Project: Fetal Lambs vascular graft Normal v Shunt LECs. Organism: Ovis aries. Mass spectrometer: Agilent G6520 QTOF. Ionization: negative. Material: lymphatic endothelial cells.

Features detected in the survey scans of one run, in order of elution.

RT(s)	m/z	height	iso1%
289	440.850	1.0e3	-
289	484.937	9.4e2	-
289	350.845	9.1e2	-
289	138.941	8.7e2	-
289	473.239	8.3e2	-
290	232.927	1.3e3	-
290	186.967	1.1e3	-
291	855.979	9.9e2	-
291	286.973	8.9e2	-
292	408.860	1.5e3	-
292	152.040	1.0e3	-
294	280.987	1.3e3	-
294	172.830	1.0e3	-
294	422.845	8.7e2	-
294	173.959	8.4e2	-
296	396.216	9.2e2	-
297	165.000	1.3e3	-
297	408.855	1.1e3	-
297	424.836	9.5e2	-
297	134.975	9.3e2	-
297	258.917	9.3e2	-
297	402.978	8.8e2	-
298	176.929	8.7e2	-
299	352.852	9.1e2	-
299	236.006	8.1e2	-
300	177.040	1.2e3	-
300	984.993	1.0e3	-
302	295.229	1.0e3	-
302	365.021	8.1e2	-
303	285.101	1.3e3	-
303	161.002	8.7e2	-
303	176.987	8.6e2	-
304	436.867	1.2e3	-
304	412.836	1.0e3	-
304	222.026	8.6e2	-
304	152.037	8.6e2	-
305	395.190	9.9e2	-
305	422.851	9.1e2	-
305	470.895	8.3e2	-
306	280.236	1.4e3	-
306	135.971	1.3e3	-
306	424.846	9.4e2	-
307	180.994	1.2e3	-
307	342.958	1.0e3	-
308	171.102	1.2e3	-
308	276.950	1.1e3	-
308	170.832	1.0e3	-
308	426.839	9.0e2	-
309	297.240	1.2e3	-
309	134.977	8.0e2	-
310	305.227	1.3e3	-
310	201.113	1.3e3	-
311	243.968	1.4e3	-
311	249.976	1.3e3	-
311	396.218	1.1e3	-
311	330.978	9.8e2	-
312	293.183	1.2e3	-
312	422.842	1.1e3	-
313	269.233	1.1e3	-
313	544.971	1.0e3	-
315	247.056	1.4e3	-
315	188.944	1.1e3	-
315	174.957	1.0e3	-
315	314.225	1.0e3	-
316	183.003	1.0e3	-
316	165.002	1.0e3	-
316	158.918	8.7e2	-
316	498.883	8.2e2	-
317	339.199	1.1e3	-
317	436.864	1.0e3	-
317	134.972	8.3e2	-
318	908.053	1.2e3	-
318	136.871	1.2e3	-
318	807.987	1.2e3	-
318	414.817	9.7e2	-
318	134.875	9.4e2	-
318	253.024	8.0e2	-
319	184.963	8.1e2	-
319	484.940	8.0e2	-
320	278.949	8.5e2	-
321	280.985	1.3e3	-
321	881.024	1.3e3	-
321	209.004	9.1e2	-
322	188.941	1.4e3	-
323	304.989	1.5e3	-
323	185.154	1.4e3	-
323	235.180	1.1e3	-
323	406.864	1.0e3	-
323	192.886	9.6e2	-
324	293.181	1.3e3	-
324	412.836	9.6e2	-
324	264.928	8.9e2	-
324	354.851	8.1e2	-
325	807.993	1.3e3	-
325	445.187	1.2e3	-
326	1040.039	1.3e3	37
326	129.091	1.2e3	-
326	216.925	1.1e3	-
326	422.848	9.1e2	-
326	361.010	8.8e2	-
